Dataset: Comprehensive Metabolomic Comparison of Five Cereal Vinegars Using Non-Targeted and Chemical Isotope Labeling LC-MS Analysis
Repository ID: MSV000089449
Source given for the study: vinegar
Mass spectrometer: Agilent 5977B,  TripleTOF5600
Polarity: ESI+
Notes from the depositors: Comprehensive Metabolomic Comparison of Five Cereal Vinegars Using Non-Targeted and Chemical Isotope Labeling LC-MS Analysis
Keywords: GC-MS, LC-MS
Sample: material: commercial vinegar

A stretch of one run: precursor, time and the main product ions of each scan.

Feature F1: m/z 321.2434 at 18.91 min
[81.0690,0.776],
[105.0680,0.294],
[109.0676,0.900],
[133.1039,0.994],
[204.0981,0.410],
[275.1138,0.953],
[303.1755,1.000]

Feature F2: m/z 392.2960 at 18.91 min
[81.0718,0.148],
[95.0493,0.173],
[149.0228,1.000],
[150.0245,0.578],
[159.1223,0.158],
[189.1628,0.208],
[238.0506,0.183],
[321.2374,0.177],
[339.2506,0.628],
[357.2719,0.149]

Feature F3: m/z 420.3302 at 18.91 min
[57.0763,0.154],
[107.0519,0.211],
[149.0264,0.498],
[150.0297,1.000],
[218.0936,0.201],
[279.1311,0.227],
[332.1829,0.620],
[339.2394,0.627],
[339.2628,0.250],
[384.2293,0.133]

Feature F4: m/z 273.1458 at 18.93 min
[57.0721,0.284],
[111.9771,0.397],
[144.0381,0.451],
[144.0466,0.301],
[156.8887,0.157],
[255.1438,1.000]

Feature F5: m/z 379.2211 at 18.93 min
[69.0723,0.043],
[86.0966,0.243],
[201.1281,0.148],
[234.1418,1.000],
[248.9466,0.330],
[291.1472,0.089]

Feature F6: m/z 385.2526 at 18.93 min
[84.0485,0.329],
[86.0978,0.662],
[87.0991,0.335],
[98.9721,0.178],
[140.0411,0.566],
[160.1372,0.227],
[221.0664,0.267],
[231.0769,1.000],
[339.1291,0.330],
[367.1059,0.458]

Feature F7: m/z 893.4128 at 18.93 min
[217.1152,0.245],
[241.0777,0.187],
[263.1417,0.480],
[370.1294,0.338],
[426.2053,0.287],
[427.2045,0.497],
[517.1932,0.547],
[518.2012,0.611],
[630.2696,0.674],
[631.2732,1.000]

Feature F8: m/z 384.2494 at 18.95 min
[69.0690,0.048],
[70.0623,0.070],
[84.0447,0.206],
[86.0987,0.737],
[129.0656,0.211],
[133.1023,0.044],
[160.1337,1.000],
[197.1265,0.609],
[366.1702,0.074]

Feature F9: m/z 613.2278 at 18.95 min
[163.0749,0.189],
[181.0492,0.689],
[191.0720,1.000],
[263.0902,0.336],
[283.0993,0.179],
[325.1172,0.171],
[329.1125,0.172],
[385.1172,0.209],
[417.1550,0.555],
[581.1818,0.371]

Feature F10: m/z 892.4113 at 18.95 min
[120.0766,0.128],
[241.0779,0.080],
[263.1438,0.237],
[354.1734,0.097],
[370.1241,0.371],
[426.1981,0.543],
[517.1851,0.391],
[517.2110,0.216],
[630.2769,1.000],
[892.4015,0.511]

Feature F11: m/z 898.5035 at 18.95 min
[407.2694,0.525],
[435.2533,0.543],
[492.2805,0.849],
[549.3028,1.000],
[577.3398,0.875],
[620.3349,0.876],
[620.3692,0.492],
[733.4285,0.789],
[733.4492,0.615],
[898.5109,0.562]

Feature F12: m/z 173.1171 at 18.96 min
[59.9906,0.102],
[60.9990,0.103],
[62.9851,0.140],
[76.0191,0.268],
[85.0795,0.122],
[88.0104,0.082],
[90.9029,1.000],
[115.0502,0.283],
[128.0669,0.099],
[131.9299,0.303]

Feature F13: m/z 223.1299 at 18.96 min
[73.0480,0.088],
[115.0016,0.076],
[118.9967,0.122],
[133.0123,0.100],
[162.9695,0.164],
[164.9857,0.137],
[189.0226,0.076],
[191.0006,0.976],
[207.0330,1.000],
[209.0145,0.089]

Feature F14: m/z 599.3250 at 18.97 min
[164.1087,0.711],
[192.1047,0.924],
[285.0796,0.188],
[290.1517,0.757],
[324.1886,1.000],
[365.1563,0.424],
[456.2317,0.237],
[486.2293,0.735],
[581.2141,0.803]

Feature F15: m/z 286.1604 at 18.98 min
[67.0599,0.069],
[139.0567,0.149],
[167.0744,0.218],
[168.1396,0.219],
[198.9177,0.060],
[214.1497,0.247],
[243.0946,0.395],
[244.0969,0.264],
[244.1161,0.330],
[286.1632,1.000]

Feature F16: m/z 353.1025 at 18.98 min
[232.0505,0.076],
[233.0551,0.091],
[247.0775,0.188],
[248.0879,0.456],
[275.0730,0.232],
[321.0765,1.000],
[335.0975,0.603],
[335.1761,0.073],
[335.2575,0.219],
[353.1056,0.075]

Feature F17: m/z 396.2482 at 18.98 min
[110.0945,0.184],
[138.0871,0.172],
[138.0970,0.412],
[140.1049,1.000],
[166.0908,0.301],
[248.1257,0.184],
[265.1566,0.381],
[345.6562,0.217],
[350.1285,0.437],
[378.2624,0.227]

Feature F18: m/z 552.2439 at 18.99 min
[167.0625,0.085],
[195.0520,0.821],
[229.1610,0.099],
[296.0965,0.841],
[324.0990,1.000],
[389.1819,0.086],
[437.1545,0.046],
[437.1758,0.137],
[534.1901,0.101],
[552.2399,0.410]

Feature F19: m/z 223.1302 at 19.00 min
[73.0477,0.062],
[133.0135,0.065],
[149.0253,0.050],
[160.9529,0.072],
[162.9676,0.068],
[164.9829,0.104],
[189.0208,0.082],
[191.0002,0.771],
[207.0334,1.000],
[209.0124,0.082]

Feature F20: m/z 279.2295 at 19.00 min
[65.0424,0.044],
[93.0348,0.036],
[121.0286,0.121],
[149.0235,1.000],
[201.0478,0.144],
[205.0747,0.032]

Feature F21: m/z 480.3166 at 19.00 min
[121.0616,0.256],
[149.1237,0.284],
[188.0967,0.160],
[195.1328,0.893],
[207.0342,0.251],
[277.2187,0.871],
[292.1065,0.795],
[295.2316,0.899],
[327.1846,0.473],
[462.2864,1.000]

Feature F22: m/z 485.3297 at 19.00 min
[241.1451,0.122],
[245.1844,0.490],
[255.1796,1.000]

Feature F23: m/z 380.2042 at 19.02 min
[55.0560,0.028],
[108.0546,0.013],
[136.0356,0.074],
[267.1053,0.083],
[267.1262,0.239],
[281.1202,0.043],
[344.2449,0.024],
[344.2606,0.024],
[362.1933,0.048],
[380.1999,1.000]

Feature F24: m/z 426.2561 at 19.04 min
[86.0974,0.142],
[95.0904,0.298],
[232.1038,0.932],
[249.1527,0.121],
[267.1616,1.000],
[329.1460,0.139],
[329.1677,0.277],
[364.2333,0.146]

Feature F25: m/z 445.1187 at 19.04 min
[73.0518,0.137],
[86.1000,0.074],
[187.0685,0.110],
[191.0055,0.111],
[249.1059,0.063],
[252.0873,0.127],
[341.0173,1.000]

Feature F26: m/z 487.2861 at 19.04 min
[69.0748,0.041],
[355.2490,0.124],
[487.2795,1.000]

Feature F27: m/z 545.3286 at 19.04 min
[86.0951,0.415],
[499.2422,1.000],
[527.2116,0.342]

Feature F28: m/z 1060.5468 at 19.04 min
[456.2188,0.149],
[484.2269,0.197],
[597.2975,0.429],
[711.3211,0.118],
[782.3721,0.325],
[782.4069,0.145],
[821.4391,0.206],
[895.4567,0.790],
[1042.5614,0.168],
[1060.5465,1.000]

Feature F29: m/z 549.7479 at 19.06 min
[300.0924,0.148],
[361.1726,0.049],
[375.1427,0.133],
[396.6578,0.136],
[419.6674,0.367],
[430.2163,0.213],
[453.2258,0.328],
[467.2261,0.074],
[476.2156,0.224],
[549.7546,1.000]

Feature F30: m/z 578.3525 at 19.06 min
[70.0665,0.183],
[86.0971,0.362],
[144.1001,1.000],
[209.0928,0.189],
[257.2039,0.088],
[294.1812,0.787],
[322.1659,0.111],
[322.1917,0.148],
[407.2610,0.729],
[435.2563,0.972]

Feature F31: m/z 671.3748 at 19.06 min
[70.0680,0.098],
[141.1033,0.089],
[169.0980,0.190],
[300.1912,1.000],
[441.2443,0.113],
[469.2457,0.168],
[512.2883,0.163],
[540.2783,0.222],
[540.2965,0.083],
[635.2607,0.121]

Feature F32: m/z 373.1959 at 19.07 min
[73.0492,0.370],
[148.0642,0.223],
[198.1458,0.294],
[252.9521,0.222],
[252.9669,0.528],
[267.0112,0.328],
[268.0086,0.243],
[268.9967,1.000],
[319.2287,0.250],
[357.0728,0.593]

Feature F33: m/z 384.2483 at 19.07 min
[69.0724,0.120],
[84.0467,0.307],
[86.0975,1.000],
[129.0669,0.113],
[160.1305,0.738],
[169.1256,0.469],
[197.1155,0.101],
[197.1279,0.365],
[324.1315,0.097],
[338.1683,0.099]

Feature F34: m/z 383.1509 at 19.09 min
[79.0544,0.123],
[197.0183,0.340],
[207.0036,0.050],
[227.0350,0.522],
[239.0708,0.214],
[267.0641,0.764],
[347.1144,0.194],
[347.1275,1.000],
[347.1515,0.129],
[383.1486,0.203]

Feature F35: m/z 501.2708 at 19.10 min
[136.1104,0.141],
[164.1060,0.620],
[192.1005,0.436],
[233.1634,0.257],
[261.1487,0.104],
[261.1625,0.098],
[289.1521,0.275],
[386.2112,0.111],
[483.2788,0.083],
[501.2737,1.000]

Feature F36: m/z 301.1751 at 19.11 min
[57.0737,0.418],
[85.0704,0.255],
[86.0988,1.000],
[93.0720,0.134],
[115.0550,0.148],
[132.1048,0.451],
[142.0802,0.165],
[172.0813,0.182],
[187.1071,0.126],
[198.1512,0.390]

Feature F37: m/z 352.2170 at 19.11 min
[91.0531,0.061],
[132.0446,0.012],
[145.0979,0.052],
[181.0880,0.115],
[209.0709,0.031],
[212.0844,0.047],
[311.1100,0.038],
[335.1470,0.078],
[352.2151,1.000]

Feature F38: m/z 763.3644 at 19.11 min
[120.0793,0.067],
[217.1340,0.042],
[263.1387,1.000],
[360.1582,0.073],
[388.1519,0.056],
[388.1710,0.048],
[473.2417,0.090],
[501.2047,0.044],
[501.2328,0.130],
[745.3790,0.058]

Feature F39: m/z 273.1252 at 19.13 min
[74.9900,0.172],
[74.9979,0.257],
[76.0248,0.605],
[97.0713,0.390],
[107.0821,0.410],
[132.0828,0.455],
[145.0968,0.477],
[160.0806,0.627],
[181.0776,1.000]

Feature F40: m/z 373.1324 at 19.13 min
[73.0488,0.423],
[198.1453,0.204],
[207.0242,0.179],
[224.9295,0.171],
[250.9715,0.476],
[252.9706,0.429],
[266.9969,0.288],
[267.9938,0.509],
[268.9916,1.000],
[357.0608,0.507]

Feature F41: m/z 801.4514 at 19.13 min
[338.2061,0.394],
[367.2440,0.103],
[395.2375,0.120],
[452.2439,0.470],
[452.2660,0.142],
[495.3038,0.149],
[523.2747,1.000],
[523.3029,0.578],
[636.3652,0.929],
[801.4540,0.114]

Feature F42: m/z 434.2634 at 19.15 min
[86.0952,1.000],
[128.1030,0.072],
[279.1667,0.318],
[321.1415,0.455],
[335.2189,0.697]

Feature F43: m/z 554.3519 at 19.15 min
[70.0691,0.088],
[112.0765,0.139],
[140.0726,0.589],
[213.1133,0.038],
[215.1609,0.077],
[225.1591,0.157],
[253.1562,1.000],
[324.1823,0.141],
[324.1992,0.283],
[437.2747,0.109]

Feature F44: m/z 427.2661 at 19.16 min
[223.0884,0.274],
[274.1256,0.152],
[277.1046,0.305],
[330.1462,1.000],
[330.6708,0.167]

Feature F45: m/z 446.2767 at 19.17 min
[70.0676,0.198],
[144.1050,0.284],
[149.1047,0.578],
[152.1038,0.584],
[157.0973,0.148],
[160.1063,0.150],
[211.1306,0.344],
[230.0751,0.718],
[349.1610,0.221],
[446.2827,1.000]

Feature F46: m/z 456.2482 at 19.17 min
[192.0775,0.225],
[232.1530,0.124],
[263.1666,0.396],
[309.1651,1.000],
[410.1580,0.494],
[456.2420,0.955]

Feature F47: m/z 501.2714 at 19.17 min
[136.1126,0.106],
[164.1065,1.000],
[192.1013,0.789],
[213.1238,0.271],
[233.1552,0.126],
[233.1705,0.146],
[261.1542,0.224],
[261.1678,0.042],
[289.1497,0.361],
[289.1617,0.066]

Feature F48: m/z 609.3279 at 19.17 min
[86.1018,0.282],
[609.3322,1.000]

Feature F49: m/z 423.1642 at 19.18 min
[159.0839,0.420],
[167.0698,0.323],
[178.0800,1.000],
[181.0519,0.336],
[225.0930,0.375],
[251.0687,0.264],
[313.1007,0.442],
[341.1176,0.461],
[359.1036,0.315],
[359.1190,0.316]

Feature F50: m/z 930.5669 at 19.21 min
[216.0965,0.047],
[217.1346,0.024],
[330.1542,0.029],
[442.1962,0.034],
[573.3018,0.038],
[584.3774,0.039],
[591.3122,0.414],
[704.3973,0.101],
[799.4883,0.034],
[930.5720,1.000]

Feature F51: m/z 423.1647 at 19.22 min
[181.0491,0.591],
[197.0967,0.370],
[205.0824,0.630],
[207.1084,0.253],
[223.0370,0.394],
[281.0941,0.590],
[283.1018,0.740],
[343.1211,0.326],
[359.1070,1.000],
[387.1577,0.692]

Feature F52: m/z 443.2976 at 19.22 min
[70.0635,0.147],
[135.0503,0.612],
[211.1411,0.510],
[215.0377,0.771],
[313.0446,0.621],
[361.2041,1.000],
[383.2467,0.687]

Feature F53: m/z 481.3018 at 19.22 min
[86.0957,0.533],
[155.1065,0.295],
[156.1053,0.148],
[160.1339,0.766],
[181.0937,0.179],
[209.0916,0.679],
[273.2183,0.782],
[407.2697,0.298],
[435.2319,0.309],
[481.3073,1.000]

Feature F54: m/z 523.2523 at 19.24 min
[120.0799,0.015],
[232.0973,0.030],
[329.1447,0.089],
[342.1911,0.009],
[426.1792,0.072],
[426.2032,0.159],
[479.1353,0.015],
[479.2465,0.015],
[495.2424,0.016],
[523.2518,1.000]

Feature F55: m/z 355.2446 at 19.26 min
[73.0505,0.074],
[91.0545,0.029],
[107.0813,0.032],
[165.0676,0.065],
[219.0317,0.045],
[266.9972,0.382],
[281.0303,0.068],
[295.8402,0.052],
[319.2022,0.163],
[355.2495,1.000]

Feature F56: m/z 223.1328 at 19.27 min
[118.9982,0.083],
[133.0121,0.074],
[160.9529,0.084],
[162.9672,0.119],
[164.9838,0.128],
[175.9765,0.072],
[189.0217,0.101],
[190.9990,0.852],
[207.0314,1.000],
[209.0155,0.074]

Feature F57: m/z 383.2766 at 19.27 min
[81.0724,0.514],
[138.0177,0.670],
[164.1052,0.365],
[197.0234,0.601],
[208.1638,0.412],
[307.0954,1.000]

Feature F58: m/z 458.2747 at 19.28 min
[86.0950,0.898],
[132.1014,0.655],
[134.9978,0.397],
[149.1324,0.278],
[177.1251,0.909],
[248.0568,0.717],
[249.0736,0.360],
[262.2187,0.922],
[308.2119,0.700],
[308.2312,1.000]

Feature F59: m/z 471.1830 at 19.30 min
[195.0598,0.069],
[281.0894,0.080],
[281.1027,0.110],
[299.1135,0.144],
[367.1187,0.126],
[367.1378,0.110],
[385.1327,0.039],
[385.1512,0.062],
[469.6635,0.034],
[471.1795,1.000]

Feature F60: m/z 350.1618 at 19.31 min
[149.9657,0.230],
[181.0618,0.155],
[213.0864,0.153],
[241.0812,1.000],
[255.1046,0.150],
[273.1094,0.484],
[283.0876,0.387],
[315.1156,0.278],
[315.1272,0.148],
[332.1984,0.152]

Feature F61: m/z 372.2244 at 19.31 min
[73.0479,0.398],
[74.0503,0.173],
[158.0990,0.168],
[249.9893,0.177],
[250.9621,0.283],
[251.9590,0.263],
[251.9771,0.493],
[267.9998,1.000],
[282.0592,0.188],
[356.0674,0.629]

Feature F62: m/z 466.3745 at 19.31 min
[69.0347,1.000],
[87.0414,0.245],
[155.0687,0.521],
[157.1001,0.263],
[173.0744,0.277],
[179.0700,0.141],
[191.0873,0.145],
[259.1153,0.592],
[277.1283,0.175],
[403.3117,0.422]

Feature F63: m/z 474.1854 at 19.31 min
[84.0446,0.180],
[152.1062,0.121],
[181.0613,0.066],
[211.0643,1.000],
[239.1003,0.228],
[315.1692,0.087],
[353.2036,0.370],
[369.1989,0.378],
[433.1507,0.460],
[433.1761,0.205]

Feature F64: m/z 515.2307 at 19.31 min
[211.0692,0.213],
[239.0610,0.114],
[335.2237,0.403],
[433.1467,0.306],
[433.1653,0.229],
[451.2337,0.780],
[515.2343,1.000]

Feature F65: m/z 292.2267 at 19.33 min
[77.0361,0.061],
[106.0624,0.292],
[120.0800,0.057],
[163.1301,0.132],
[176.1380,0.115],
[189.1561,0.071],
[236.1055,0.080],
[246.2194,0.202],
[256.2112,0.055],
[274.2142,1.000]

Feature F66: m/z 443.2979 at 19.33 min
[138.9685,0.017],
[154.0820,0.054],
[215.0366,0.085],
[215.0594,0.042],
[272.0176,0.024],
[443.2921,1.000]

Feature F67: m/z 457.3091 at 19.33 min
[86.0987,0.201],
[99.0460,0.115],
[133.9921,0.401],
[184.1351,0.157],
[200.1802,0.122],
[212.1306,0.210],
[222.0737,0.215],
[248.0663,1.000],
[266.0743,0.094],
[439.3101,0.242]

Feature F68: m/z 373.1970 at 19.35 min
[73.0491,0.366],
[86.0993,0.558],
[130.0489,0.262],
[148.0603,0.581],
[230.1223,0.290],
[250.9700,0.424],
[252.9721,0.745],
[266.9989,0.234],
[268.9945,1.000],
[357.0732,0.704]

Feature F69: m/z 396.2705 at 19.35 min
[84.0510,0.236],
[86.1012,0.239],
[138.0862,0.302],
[138.0918,0.453],
[140.1047,0.913],
[221.9769,0.767],
[262.0746,0.833],
[279.1701,0.215],
[378.1277,1.000],
[378.2581,0.750]

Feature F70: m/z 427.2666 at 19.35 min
[131.0797,0.014],
[211.0586,0.051],
[211.1512,0.024],
[223.1338,0.019],
[237.0664,0.019],
[261.0954,0.027],
[279.1111,0.007],
[281.1106,0.014],
[367.1762,0.016],
[427.2678,1.000]

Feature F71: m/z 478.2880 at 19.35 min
[217.1360,0.032],
[234.1151,0.053],
[241.1527,0.027],
[252.1182,0.216],
[310.1957,0.023],
[319.1909,0.019],
[339.1550,0.024],
[359.1715,0.065],
[365.2024,0.402],
[478.2836,1.000]

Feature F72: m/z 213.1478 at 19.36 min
[55.0539,0.038],
[55.0617,0.153],
[67.0575,0.169],
[79.0544,0.183],
[84.9611,0.048],
[105.0739,0.159],
[140.0495,0.122],
[167.0620,1.000],
[195.0948,0.072]

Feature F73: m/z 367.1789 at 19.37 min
[165.0575,0.232],
[195.0711,0.189],
[211.0586,0.229],
[211.0695,0.327],
[221.0802,0.268],
[251.0955,1.000],
[293.1364,0.309],
[308.1587,0.237],
[331.1636,0.862],
[349.1946,0.421]

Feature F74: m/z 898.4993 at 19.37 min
[407.2574,0.233],
[435.2522,0.164],
[492.2792,0.297],
[549.3023,0.703],
[577.3387,0.185],
[592.3452,0.110],
[620.3382,0.962],
[733.4222,1.000],
[880.5048,0.141],
[898.5054,0.691]

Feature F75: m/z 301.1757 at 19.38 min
[57.0715,0.347],
[69.0760,0.169],
[76.0385,0.119],
[85.0662,0.141],
[86.0988,0.724],
[91.0565,0.130],
[107.0886,0.035],
[125.0529,0.038],
[147.1134,0.041],
[198.1467,1.000]

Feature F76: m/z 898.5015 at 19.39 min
[199.1802,0.118],
[299.1688,0.135],
[407.2715,0.240],
[435.2591,0.248],
[464.2593,0.104],
[492.2793,0.309],
[521.3032,0.098],
[549.3009,1.000],
[620.3395,0.771],
[733.4119,0.803]

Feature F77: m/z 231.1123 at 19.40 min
[53.0432,0.140],
[66.0386,0.104],
[77.0415,0.084],
[80.0510,0.229],
[91.0534,0.152],
[134.0835,0.148],
[135.0888,1.000],
[159.0895,0.141],
[163.0902,0.387],
[231.1130,0.243]

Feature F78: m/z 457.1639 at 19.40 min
[86.0966,0.041],
[133.9909,1.000],
[201.1151,0.063],
[204.0784,0.085],
[246.1942,0.070],
[248.0591,0.884],
[266.0739,0.218],
[429.1750,0.231],
[429.1894,0.092],
[457.1624,0.475]

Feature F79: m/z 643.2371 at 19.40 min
[167.0676,0.335],
[181.0486,1.000],
[186.0621,0.190],
[203.0662,0.213],
[225.0741,0.299],
[263.0849,0.550],
[417.1410,0.285],
[417.1649,0.326],
[611.1891,0.345],
[643.2370,0.708]

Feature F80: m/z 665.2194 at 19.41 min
[347.2270,0.021],
[401.1254,0.017],
[425.1312,0.080],
[439.1417,0.012],
[440.1392,0.291],
[440.1643,0.045],
[441.1473,0.042],
[635.2169,0.087],
[647.2556,0.029],
[665.2194,1.000]

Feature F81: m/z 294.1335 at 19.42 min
[51.0297,0.057],
[77.0411,0.465],
[79.0537,0.388],
[91.0531,0.076],
[107.0507,0.165],
[107.0549,0.055],
[133.9926,0.676],
[135.0446,1.000],
[248.0563,0.125],
[248.1342,0.167]

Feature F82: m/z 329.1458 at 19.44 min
[79.0538,0.066],
[80.9743,0.176],
[91.0591,0.117],
[98.9861,1.000],
[137.0643,0.115],
[165.0739,0.063],
[223.0307,0.110],
[232.0949,0.731],
[275.2006,0.204],
[301.1568,0.171]

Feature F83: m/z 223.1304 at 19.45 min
[118.9993,0.098],
[133.0139,0.099],
[149.0195,0.061],
[160.9524,0.101],
[162.9709,0.095],
[164.9868,0.117],
[175.9784,0.081],
[191.0015,1.000],
[207.0317,0.898],
[209.0086,0.063]

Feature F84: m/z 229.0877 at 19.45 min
[56.9656,0.070],
[67.0524,0.076],
[69.0724,0.077],
[105.9983,0.064],
[108.0436,0.129],
[133.9903,1.000],
[136.1176,0.326],
[153.0205,0.115],
[183.1239,0.126],
[204.0640,0.133]

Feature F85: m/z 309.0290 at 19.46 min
[95.0876,0.200],
[123.0809,0.114],
[133.9921,0.119],
[149.9611,1.000],
[167.9759,0.183],
[177.9702,0.154],
[204.0076,0.110],
[219.0368,0.303],
[249.0502,0.121],
[273.1885,0.424]

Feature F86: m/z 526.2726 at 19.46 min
[144.0962,0.021],
[234.1098,0.053],
[379.2170,0.134],
[425.2313,0.142],
[464.2821,0.025],
[526.2722,1.000]

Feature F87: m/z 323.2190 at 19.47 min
[55.0592,0.032],
[121.0959,0.094],
[122.0606,0.188],
[149.9637,0.625],
[282.1413,1.000],
[287.1697,0.144],
[305.1053,0.297],
[323.2227,0.688]

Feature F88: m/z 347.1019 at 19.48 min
[120.0893,0.385],
[230.0761,1.000],
[231.0887,0.601],
[258.0790,0.847],
[259.0700,0.637],
[259.0922,0.773],
[293.2039,0.527],
[301.0909,0.725],
[301.1030,0.915],
[329.0858,0.598]

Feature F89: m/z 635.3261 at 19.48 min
[70.0675,0.100],
[263.1396,0.453],
[264.1305,0.130],
[440.1294,0.418],
[441.1863,0.042],
[487.1541,0.132],
[545.2588,0.093],
[617.1931,0.050],
[617.3035,0.198],
[635.3333,1.000]

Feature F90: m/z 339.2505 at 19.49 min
[79.0514,0.057],
[91.0538,0.041],
[93.0781,0.041],
[180.1141,0.143],
[189.0553,0.205],
[225.0544,0.032],
[291.1233,0.036],
[298.1135,0.606],
[321.1631,0.038],
[339.2525,1.000]

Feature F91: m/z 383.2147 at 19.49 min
[81.0703,0.353],
[91.0538,0.624],
[170.0960,0.227],
[199.0721,0.492],
[237.0568,0.672],
[282.1267,0.293],
[290.0515,0.594],
[295.1233,0.600],
[307.0930,0.611],
[365.2009,1.000]

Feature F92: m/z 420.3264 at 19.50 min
[72.9424,0.238],
[86.0955,0.387],
[131.0895,0.239],
[149.0251,0.340],
[150.0179,0.341],
[168.0701,0.180],
[240.1010,0.108],
[243.1513,0.217],
[288.0110,0.118],
[323.1677,1.000]

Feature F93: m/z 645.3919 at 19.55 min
[166.0895,0.155],
[263.1384,1.000],
[329.1382,0.055],
[354.1140,0.113],
[358.1235,0.057],
[376.2271,0.175],
[402.1606,0.181],
[600.3195,0.222],
[600.3489,0.923],
[609.1345,0.223]

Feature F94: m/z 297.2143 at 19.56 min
[73.0485,0.182],
[156.1365,0.171],
[179.0054,0.122],
[189.0249,0.098],
[190.9986,0.274],
[205.0099,0.233],
[207.0340,0.474],
[248.9903,0.899],
[265.0210,0.773],
[281.0495,1.000]

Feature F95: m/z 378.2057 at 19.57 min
[137.0651,0.032],
[154.0748,0.034],
[246.0835,0.086],
[292.0864,0.156],
[292.1039,0.078],
[308.1262,0.080],
[308.1431,0.072],
[314.1391,0.032],
[362.1738,0.261],
[378.2053,1.000]

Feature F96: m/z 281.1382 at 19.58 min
[70.9623,0.172],
[123.0377,0.170],
[150.0265,0.937],
[151.0248,1.000],
[179.0077,0.273],
[203.0018,0.291],
[245.1347,0.240],
[248.9811,0.241],
[248.9989,0.483],
[265.0160,0.291]

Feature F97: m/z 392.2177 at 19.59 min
[116.0723,0.228],
[132.0811,0.515],
[149.0232,0.803],
[150.0255,0.559],
[150.0897,1.000],
[153.1258,0.122],
[178.0878,0.727],
[277.1406,0.279],
[339.2551,0.112],
[346.1128,0.141]

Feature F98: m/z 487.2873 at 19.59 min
[200.0957,0.017],
[355.2661,0.070],
[441.2098,0.077],
[487.2853,1.000]

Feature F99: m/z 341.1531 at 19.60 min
[91.0561,0.531],
[131.0500,0.478],
[152.0614,0.515],
[168.0921,0.451],
[170.0979,0.363],
[198.0909,0.874],
[226.0851,0.314],
[229.0414,1.000],
[233.0358,0.318],
[297.0710,0.479]

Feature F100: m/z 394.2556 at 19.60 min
[175.1104,0.247],
[178.0659,0.249],
[180.0895,1.000],
[376.2245,0.361]
